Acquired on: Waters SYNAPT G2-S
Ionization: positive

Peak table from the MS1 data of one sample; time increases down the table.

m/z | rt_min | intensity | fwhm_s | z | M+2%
363.8197 | 20.87 | 3.2e2 | 88 | - | -
381.8216 | 20.87 | 2.9e2 | 23 | - | -
408.7852 | 20.87 | 2.5e2 | 39 | - | -
453.7872 | 20.87 | 2.4e2 | 36 | - | -
490.8411 | 20.87 | 2.1e2 | 78 | - | -
404.8063 | 20.87 | 2.1e2 | 108 | - | -
410.7889 | 20.87 | 2.1e2 | 31 | - | -
314.8452 | 20.87 | 2.0e2 | 39 | - | -
400.8068 | 20.87 | 2.0e2 | 36 | - | -
259.9092 | 20.87 | 1.5e2 | 23 | - | -
489.7516 | 20.87 | 1.3e2 | 36 | - | -
337.8580 | 20.93 | 5.0e2 | 108 | - | -
350.8907 | 20.93 | 4.7e2 | 144 | - | -
270.9173 | 20.93 | 2.1e2 | 28 | - | -
335.8642 | 21.01 | 7.0e2 | 118 | - | -
439.7930 | 21.01 | 5.3e2 | 98 | - | -
430.2394 | 21.01 | 2.3e2 | 20 | - | -
434.7751 | 21.01 | 2.1e2 | 44 | - | -
477.7659 | 21.01 | 1.8e2 | 33 | - | -
269.9063 | 21.06 | 4.2e2 | 31 | - | -
330.8442 | 21.06 | 3.9e2 | 36 | - | -
318.8630 | 21.06 | 3.4e2 | 60 | - | -
361.8205 | 21.06 | 3.0e2 | 51 | - | -
331.8389 | 21.06 | 3.0e2 | 56 | - | -
305.8630 | 21.06 | 2.6e2 | 52 | - | -
370.0487 | 21.06 | 2.4e2 | 36 | - | -
284.8787 | 21.06 | 2.4e2 | 31 | - | -
539.7419 | 21.06 | 1.7e2 | 28 | - | -
351.8316 | 21.06 | 1.6e2 | 33 | - | -
294.8372 | 21.06 | 1.5e2 | 31 | - | -
285.8803 | 21.12 | 1.0e3 | 36 | - | -
314.8766 | 21.12 | 6.6e2 | 31 | - | -
158.9620 | 21.12 | 5.6e2 | 28 | - | -
345.8498 | 21.12 | 4.5e2 | 36 | - | -
309.9374 | 21.12 | 4.0e2 | 101 | - | -
258.8860 | 21.12 | 3.7e2 | 39 | - | -
400.8047 | 21.12 | 3.7e2 | 39 | - | -
296.9075 | 21.12 | 3.2e2 | 41 | - | -
241.8866 | 21.12 | 3.1e2 | 56 | - | -
424.7887 | 21.12 | 3.0e2 | 49 | - | -
409.8199 | 21.12 | 3.0e2 | 48 | - | -
302.8894 | 21.12 | 2.9e2 | 28 | - | -
425.7958 | 21.12 | 2.9e2 | 92 | - | -
248.8812 | 21.12 | 2.3e2 | 36 | - | -
486.7610 | 21.12 | 2.2e2 | 72 | - | -
252.8971 | 21.12 | 1.5e2 | 52 | - | -
347.8168 | 21.20 | 4.4e2 | 56 | - | -
251.9004 | 21.20 | 3.9e2 | 175 | - | -
350.8874 | 21.20 | 2.8e2 | 24 | - | -
380.8239 | 21.20 | 2.7e2 | 31 | - | -
320.8604 | 21.20 | 2.7e2 | 226 | - | -
359.8389 | 21.20 | 2.5e2 | 36 | - | -
462.7722 | 21.20 | 2.1e2 | 36 | - | -
281.8584 | 21.20 | 2.1e2 | 87 | - | -
343.8317 | 21.20 | 2.0e2 | 67 | - | -
459.7974 | 21.20 | 2.0e2 | 31 | - | -
346.8511 | 21.20 | 1.9e2 | 36 | - | -
381.8281 | 21.20 | 1.9e2 | 36 | - | -
324.8266 | 21.20 | 1.6e2 | 24 | - | -
602.7274 | 21.20 | 1.5e2 | 41 | - | -
551.7117 | 21.20 | 1.5e2 | 23 | - | -
328.8766 | 21.26 | 8.7e2 | 21 | - | -
301.8465 | 21.26 | 5.8e2 | 60 | - | -
295.8682 | 21.26 | 4.6e2 | 84 | - | -
270.9129 | 21.26 | 4.6e2 | 56 | - | -
150.9139 | 21.26 | 4.3e2 | 48 | - | -
218.8653 | 21.26 | 3.6e2 | 28 | - | -
310.8664 | 21.26 | 3.5e2 | 28 | - | -
257.1468 | 21.26 | 2.9e2 | 28 | - | -
304.8938 | 21.26 | 2.9e2 | 24 | - | -
376.8568 | 21.26 | 2.8e2 | 28 | - | -
213.8872 | 21.26 | 2.7e2 | 44 | - | -
461.7725 | 21.26 | 2.4e2 | 36 | - | -
338.9010 | 21.26 | 2.1e2 | 84 | - | -
242.9250 | 21.26 | 1.9e2 | 84 | - | -
357.8014 | 21.26 | 1.7e2 | 39 | - | -
334.8398 | 21.26 | 1.7e2 | 24 | - | -
390.8172 | 21.26 | 1.6e2 | 44 | - | -
347.8532 | 21.33 | 5.5e2 | 31 | - | -
399.8065 | 21.33 | 3.4e2 | 20 | - | -
368.8394 | 21.33 | 2.7e2 | 49 | - | -
264.8591 | 21.33 | 2.5e2 | 44 | - | -
429.2443 | 21.33 | 2.5e2 | 51 | - | -
459.7682 | 21.33 | 1.9e2 | 21 | - | -
365.8272 | 21.33 | 1.7e2 | 39 | - | -
401.8048 | 21.39 | 5.0e2 | 88 | - | -
470.7995 | 21.39 | 4.1e2 | 51 | - | -
208.9474 | 21.39 | 4.1e2 | 39 | - | -
337.8615 | 21.39 | 3.6e2 | 84 | - | -
246.8609 | 21.39 | 3.2e2 | 79 | - | -
275.8836 | 21.39 | 3.0e2 | 33 | - | -
441.2943 | 21.39 | 2.9e2 | 88 | - | -
332.9464 | 21.39 | 2.5e2 | 95 | - | -
263.8696 | 21.39 | 2.2e2 | 56 | - | -
440.7945 | 21.39 | 1.5e2 | 28 | - | -
394.7933 | 21.47 | 3.4e2 | 28 | - | -
295.1933 | 21.47 | 2.2e2 | 36 | - | -
427.7640 | 21.47 | 2.0e2 | 36 | - | -
518.3174 | 21.47 | 1.6e2 | 36 | - | -
296.9040 | 21.53 | 7.1e2 | 154 | - | -
